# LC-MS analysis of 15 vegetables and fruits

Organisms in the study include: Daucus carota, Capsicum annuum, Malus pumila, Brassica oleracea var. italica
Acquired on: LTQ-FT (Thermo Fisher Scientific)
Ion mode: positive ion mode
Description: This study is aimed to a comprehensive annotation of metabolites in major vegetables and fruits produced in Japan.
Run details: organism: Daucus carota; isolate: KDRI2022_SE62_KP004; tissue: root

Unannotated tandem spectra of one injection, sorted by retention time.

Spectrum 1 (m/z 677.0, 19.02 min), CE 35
[495.1 100]
[578.7 39]
[541.3 25]
[630.9 23]
[288.1 21]
[515.2 18]
[260.9 12]
[559.7 12]
[472.2 11]
[495.7 9]
[349.1 9]
[497.0 8]

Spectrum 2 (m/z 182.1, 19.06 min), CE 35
[164.9 100]
[135.9 25]

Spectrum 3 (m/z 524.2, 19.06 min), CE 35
[182.0 100]
[183.0 65]
[165.9 12]
[164.9 12]
[344.8 4]

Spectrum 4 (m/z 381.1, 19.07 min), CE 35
[200.9 100]
[218.9 70]
[362.7 52]
[363.4 22]
[234.0 14]
[334.9 11]
[345.0 10]
[308.4 9]
[353.1 9]
[260.7 8]
[312.2 6]
[212.1 6]
[337.1 6]
[245.1 5]
[316.9 5]
[218.0 4]
[320.9 4]
[291.1 4]

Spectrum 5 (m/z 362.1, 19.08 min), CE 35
[182.0 100]
[344.9 14]
[164.9 8]
[183.0 7]
[135.9 6]
[234.0 4]
[201.0 4]
[273.2 3]
[223.0 3]

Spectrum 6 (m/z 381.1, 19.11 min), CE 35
[219.0 100]
[200.9 78]
[335.1 34]
[363.0 30]
[362.1 29]
[182.1 18]
[282.9 14]
[277.0 13]
[261.0 10]
[344.9 10]
[207.1 9]
[353.4 9]
[308.5 8]
[319.2 8]
[321.0 7]
[293.8 7]
[364.1 7]
[326.0 5]

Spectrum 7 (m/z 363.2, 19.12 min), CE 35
[182.0 100]
[165.0 13]
[345.0 9]
[234.0 4]
[183.1 4]
[136.0 4]
[281.6 4]
[272.8 3]
[201.0 3]
[223.0 2]
[300.9 2]

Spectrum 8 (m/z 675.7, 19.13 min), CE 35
[494.9 100]
[447.4 79]
[512.6 56]
[546.4 54]
[630.9 19]
[415.0 14]
[451.0 9]

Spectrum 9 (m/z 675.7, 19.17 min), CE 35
[628.4 100]
[494.9 57]
[393.0 53]
[513.0 40]
[544.9 38]
[541.0 29]
[638.9 29]
[586.3 18]
[546.0 17]
[379.2 15]
[500.9 14]

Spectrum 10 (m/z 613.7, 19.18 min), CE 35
[576.4 100]
[450.7 76]
[406.4 63]
[432.0 54]
[490.5 40]
[417.9 34]
[455.1 33]
[596.4 32]
[486.8 30]
[468.8 25]
[552.8 25]
[593.5 25]
[271.0 22]
[449.0 15]
[594.9 13]
[597.2 10]

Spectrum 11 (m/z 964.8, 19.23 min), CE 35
[782.1 100]
[346.8 93]

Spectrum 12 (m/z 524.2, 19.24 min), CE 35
[182.0 100]
[184.0 26]
[182.9 21]
[365.2 14]
[164.8 14]
[345.6 4]
[397.3 4]
[363.1 3]
[467.0 3]
[243.3 2]
[423.4 2]

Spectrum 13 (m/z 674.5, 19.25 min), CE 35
[452.1 100]
[493.1 97]
[511.1 69]
[545.0 61]
[490.2 36]
[656.2 32]
[583.7 14]

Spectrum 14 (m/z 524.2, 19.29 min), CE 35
[182.0 100]
[165.0 14]
[361.7 2]

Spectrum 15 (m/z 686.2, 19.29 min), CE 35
[523.9 100]
[325.1 43]
[344.0 12]
[342.9 11]
[288.8 7]
[324.4 6]
[341.9 4]
[253.3 3]
[482.2 3]
[668.1 2]
[372.9 2]

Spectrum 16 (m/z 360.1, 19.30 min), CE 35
[182.0 100]
[316.1 43]
[272.0 17]
[165.0 16]
[281.1 15]
[147.9 9]
[343.9 8]
[136.0 7]
[270.1 5]
[327.0 4]
[315.4 3]
[215.2 3]
[229.1 3]
[292.5 3]
[187.1 2]
[263.8 2]
[332.0 2]

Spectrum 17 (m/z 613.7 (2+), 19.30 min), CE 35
[483.7 100]
[485.3 66]
[433.1 45]
[432.1 23]

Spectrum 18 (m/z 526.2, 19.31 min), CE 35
[181.9 100]
[182.9 25]
[184.0 17]
[165.1 15]
[365.2 10]
[396.8 7]
[166.0 3]
[308.5 2]
[467.5 2]
[166.9 2]
[345.2 2]

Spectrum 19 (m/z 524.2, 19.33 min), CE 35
[182.0 100]
[165.0 14]
[343.9 2]

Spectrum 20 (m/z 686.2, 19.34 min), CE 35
[523.9 100]
[325.1 60]
[342.7 21]
[344.0 20]
[324.4 6]
[506.0 5]
[505.0 5]
[270.9 3]
[326.1 3]
[306.5 3]
[241.2 3]
[289.3 2]
[268.9 2]

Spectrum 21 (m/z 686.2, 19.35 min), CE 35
[524.9 100]
[344.0 41]
[326.0 36]
[524.1 31]
[324.7 29]
[288.9 15]
[429.7 14]
[342.9 13]
[641.0 8]
[307.8 6]
[240.9 5]
[235.2 5]
[523.4 4]
[643.5 4]
[294.7 4]
[433.2 4]
[288.2 4]
[669.1 4]

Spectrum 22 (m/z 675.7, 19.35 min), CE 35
[493.8 100]
[648.5 100]
[527.8 28]
[495.0 20]
[392.9 19]
[657.0 16]
[476.9 15]
[556.4 13]
[529.4 12]
[332.6 7]
[577.2 6]

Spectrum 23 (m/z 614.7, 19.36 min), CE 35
[485.3 100]
[355.2 57]
[416.0 43]
[333.0 33]
[423.2 26]
[515.8 18]
[434.2 13]
[417.0 12]
[518.9 8]
[524.3 7]

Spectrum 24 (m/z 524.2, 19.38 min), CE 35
[182.0 100]
[165.0 17]
[361.8 3]

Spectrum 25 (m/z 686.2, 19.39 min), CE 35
[523.9 100]
[324.9 47]
[344.1 13]
[342.8 10]
[506.2 8]
[288.9 8]
[668.0 4]
[342.0 4]
[270.8 3]
[626.7 3]

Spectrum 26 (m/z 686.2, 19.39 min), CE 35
[525.0 100]
[325.0 53]
[524.0 50]
[325.9 33]
[669.2 18]
[342.6 15]
[344.1 9]
[345.2 9]
[289.9 7]
[288.9 6]
[552.9 5]
[241.0 4]
[567.1 4]
[505.8 4]
[434.1 3]
[365.2 3]
[252.8 2]
[507.0 2]

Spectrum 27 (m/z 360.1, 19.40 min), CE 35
[182.0 100]
[272.0 25]
[316.2 21]
[344.0 18]
[281.0 13]
[164.9 12]
[136.2 7]
[344.7 7]
[326.6 7]
[215.0 5]
[289.8 5]
[281.7 4]
[198.9 3]
[318.9 2]
[299.3 2]

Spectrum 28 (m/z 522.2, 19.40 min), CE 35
[324.9 100]
[504.8 35]
[342.6 34]
[486.8 16]
[503.8 16]
[220.8 15]
[424.6 14]
[340.9 14]
[147.1 13]
[162.8 11]
[343.3 8]
[311.9 7]
[502.3 5]
[182.1 5]

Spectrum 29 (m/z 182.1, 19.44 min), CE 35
[164.9 100]
[135.9 26]

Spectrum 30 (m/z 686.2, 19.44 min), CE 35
[524.9 100]
[523.9 84]
[324.9 81]
[325.9 42]
[344.1 23]
[345.1 18]
[342.7 13]
[271.1 6]
[365.0 6]
[668.9 5]
[288.6 4]
[505.7 4]
[596.8 3]
[199.3 3]
[525.6 3]
[588.7 3]
[506.6 3]
[307.7 2]

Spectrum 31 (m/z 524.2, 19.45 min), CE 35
[182.0 100]
[183.0 75]
[164.9 17]
[166.0 10]
[362.7 5]
[395.8 3]
[306.0 3]
[478.9 3]
[344.4 2]

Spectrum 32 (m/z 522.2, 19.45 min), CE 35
[324.9 100]
[342.7 95]
[486.7 17]
[335.7 17]
[505.1 16]
[341.1 11]
[449.2 8]
[401.2 7]
[392.8 5]
[283.3 4]
[288.7 4]
[503.2 3]

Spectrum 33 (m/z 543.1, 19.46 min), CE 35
[381.1 100]
[363.1 6]

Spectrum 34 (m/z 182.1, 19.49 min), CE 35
[164.9 100]
[135.9 25]

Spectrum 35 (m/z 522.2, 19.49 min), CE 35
[342.9 100]
[324.9 33]
[342.2 28]
[504.4 17]
[375.1 8]
[181.9 7]
[393.2 6]
[284.3 6]
[312.0 5]
[501.7 4]
[486.9 3]
[163.1 3]
[418.1 2]

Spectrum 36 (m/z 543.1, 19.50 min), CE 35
[381.1 100]
[363.2 4]

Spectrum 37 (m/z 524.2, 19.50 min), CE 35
[181.9 100]
[182.9 69]
[165.0 15]
[166.0 10]
[345.2 4]
[444.3 4]
[344.5 3]
[488.4 3]
[363.2 3]
[506.9 3]
[366.3 2]

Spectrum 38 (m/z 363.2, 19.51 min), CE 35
[182.0 100]
[165.0 12]
[272.2 8]
[344.9 6]
[317.0 5]
[183.0 5]
[200.8 4]
[136.1 3]
[223.1 3]
[281.6 2]
[233.8 2]

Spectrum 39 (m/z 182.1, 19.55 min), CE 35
[164.9 100]
[135.9 25]

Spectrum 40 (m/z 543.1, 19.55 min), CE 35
[381.2 100]
[363.1 3]

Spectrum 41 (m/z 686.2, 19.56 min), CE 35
[526.0 100]
[326.0 71]
[324.8 62]
[525.0 50]
[524.0 34]
[327.0 26]
[516.6 23]
[342.7 23]
[344.8 19]
[346.1 18]
[559.0 12]
[343.7 12]
[669.8 7]
[499.1 4]
[273.1 3]
[288.8 3]
[290.7 3]
[523.0 2]

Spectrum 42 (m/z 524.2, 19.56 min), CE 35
[182.0 100]
[182.9 67]
[164.9 16]
[443.5 15]
[165.9 12]
[434.6 10]
[344.6 6]
[362.4 6]
[354.1 3]
[276.2 3]
[353.2 3]
[324.9 2]
[479.2 2]

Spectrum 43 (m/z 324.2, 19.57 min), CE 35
[268.1 100]
[212.0 3]

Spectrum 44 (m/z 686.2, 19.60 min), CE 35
[526.0 100]
[525.0 73]
[325.0 67]
[325.9 46]
[524.0 26]
[327.0 25]
[345.0 18]
[345.9 16]
[343.0 15]
[344.0 13]
[270.9 7]
[288.8 7]
[670.4 5]
[272.1 5]
[523.3 3]
[346.6 3]
[507.8 3]
[516.7 3]

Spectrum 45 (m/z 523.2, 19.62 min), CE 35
[325.9 100]
[325.0 57]
[343.0 24]
[343.9 22]
[464.0 21]
[231.7 17]
[340.8 11]
[342.4 10]
[505.1 10]
[418.7 9]
[488.0 9]
[288.9 8]
[492.9 5]
[335.9 4]
[288.0 4]
[273.9 4]
[179.7 3]
[275.8 2]

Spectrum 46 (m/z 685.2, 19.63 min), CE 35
[586.4 100]
[277.1 44]
[377.6 26]
[666.6 23]
[559.0 18]
[519.4 18]
[649.7 13]
[340.8 11]
[342.5 8]

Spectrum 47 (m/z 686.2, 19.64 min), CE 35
[525.9 100]
[525.0 58]
[325.0 57]
[326.9 45]
[524.0 42]
[326.0 34]
[344.0 28]
[346.2 11]
[558.9 10]
[342.8 8]
[272.1 7]
[270.9 7]
[345.1 5]
[289.1 5]
[516.7 5]
[507.4 4]
[289.8 3]
[506.5 3]

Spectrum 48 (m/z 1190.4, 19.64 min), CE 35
[754.0 100]
[614.2 65]

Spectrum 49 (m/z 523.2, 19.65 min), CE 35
[326.0 100]
[343.7 96]
[325.0 41]
[342.1 28]
[505.5 26]
[419.0 23]
[342.9 22]
[162.8 15]
[283.4 13]
[270.6 8]
[164.0 3]

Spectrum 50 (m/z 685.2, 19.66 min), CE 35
[666.3 100]
[604.2 95]
[324.6 58]
[641.0 57]
[650.6 54]
[469.1 48]
[343.1 47]
[429.0 40]
[667.2 39]
[556.1 34]
[251.1 33]
[352.2 24]
[449.0 23]
[486.8 23]
[355.1 15]

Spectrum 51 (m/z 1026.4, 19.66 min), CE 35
[843.7 100]
[1026.2 30]

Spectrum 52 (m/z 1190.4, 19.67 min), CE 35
[1189.9 100]

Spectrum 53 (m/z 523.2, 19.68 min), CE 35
[343.8 100]
[343.0 52]
[325.9 51]
[324.8 26]
[505.1 25]
[504.2 23]
[482.0 9]
[293.1 8]
[469.3 6]
[361.2 6]
[272.1 6]
[488.1 6]
[271.0 6]
[304.1 5]
[408.6 5]
[258.9 5]
[477.0 5]
[419.2 4]

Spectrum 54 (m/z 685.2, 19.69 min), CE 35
[430.0 100]
[667.3 46]
[579.5 26]
[324.5 22]
[504.3 19]
[666.2 17]
[476.6 14]
[487.2 11]
[416.1 10]
[341.2 8]

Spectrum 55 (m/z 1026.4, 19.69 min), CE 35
[1026.8 100]

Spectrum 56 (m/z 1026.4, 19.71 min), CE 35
[1025.6 100]

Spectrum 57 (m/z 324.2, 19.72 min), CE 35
[268.1 100]
[212.1 4]

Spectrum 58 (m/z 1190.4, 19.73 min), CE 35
[439.0 100]

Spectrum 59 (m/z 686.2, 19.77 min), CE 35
[523.9 100]
[324.9 60]
[344.0 12]
[342.8 12]
[288.9 4]
[271.0 3]
[342.1 3]

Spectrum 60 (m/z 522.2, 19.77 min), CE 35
[181.9 100]
[164.9 20]
[443.3 13]
[434.3 6]
[344.1 4]
[362.1 3]

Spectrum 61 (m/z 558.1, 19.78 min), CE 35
[275.9 100]
[395.8 79]
[539.9 77]
[521.9 27]
[306.0 21]
[491.9 9]
[378.0 5]
[527.9 5]
[479.8 4]
[413.6 4]
[432.3 2]

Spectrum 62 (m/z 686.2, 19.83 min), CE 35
[523.9 100]
[324.9 61]
[344.0 14]
[342.8 13]
[288.8 6]
[342.1 4]
[270.9 4]
[506.1 2]

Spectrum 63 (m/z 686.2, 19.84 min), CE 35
[523.9 100]
[325.0 68]
[525.0 30]
[344.0 16]
[342.8 10]
[326.0 10]
[342.1 4]
[270.9 4]
[288.7 4]
[345.1 3]

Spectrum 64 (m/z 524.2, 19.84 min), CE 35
[181.9 100]
[165.0 16]
[344.0 3]

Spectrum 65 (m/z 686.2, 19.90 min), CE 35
[523.9 100]
[325.0 57]
[342.6 15]
[344.1 12]
[288.9 5]
[270.9 4]
[324.4 3]
[668.0 2]

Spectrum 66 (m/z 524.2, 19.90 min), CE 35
[182.0 100]
[164.9 17]

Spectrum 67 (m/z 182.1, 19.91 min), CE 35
[165.0 100]
[135.9 26]

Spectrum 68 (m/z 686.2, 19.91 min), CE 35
[525.0 100]
[324.9 99]
[523.9 82]
[326.1 34]
[344.0 24]
[342.9 18]
[345.1 12]
[506.1 12]
[288.6 6]
[507.3 5]
[270.9 5]
[241.2 4]
[272.0 3]
[420.1 3]
[242.2 3]
[415.5 3]
[669.0 2]
[374.8 2]

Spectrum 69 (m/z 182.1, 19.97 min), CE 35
[164.9 100]
[135.9 25]

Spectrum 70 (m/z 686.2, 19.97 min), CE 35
[524.2 100]
[525.0 84]
[324.9 67]
[326.0 49]
[344.0 22]
[342.8 19]
[345.1 11]
[270.9 8]
[486.6 7]
[258.9 7]
[507.4 7]
[463.2 6]
[451.0 5]
[513.1 4]
[597.0 4]
[669.1 3]
[272.0 3]
[365.0 3]

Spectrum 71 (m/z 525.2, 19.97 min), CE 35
[181.9 100]
[183.1 72]
[165.0 22]
[166.0 8]
[518.6 5]
[344.9 4]
[362.2 3]

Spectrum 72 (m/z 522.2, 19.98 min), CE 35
[324.8 100]
[342.5 70]
[504.1 49]
[180.2 40]
[505.1 29]
[343.2 24]
[250.1 18]
[503.5 14]
[508.1 14]
[405.8 9]
[325.5 9]
[163.0 9]
[314.0 7]
[359.9 6]
[182.0 6]
[288.8 6]
[341.2 6]

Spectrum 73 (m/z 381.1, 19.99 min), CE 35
[201.0 100]
[219.0 93]
[363.1 73]
[335.2 36]
[300.1 27]
[290.8 22]
[249.0 15]
[371.9 12]
[312.3 10]
[182.0 9]
[207.4 7]
[285.0 7]
[336.0 6]
[337.1 5]
[350.3 5]
[361.8 5]
[280.1 5]
[274.8 4]

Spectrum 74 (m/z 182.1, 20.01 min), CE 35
[164.9 100]
[136.0 23]
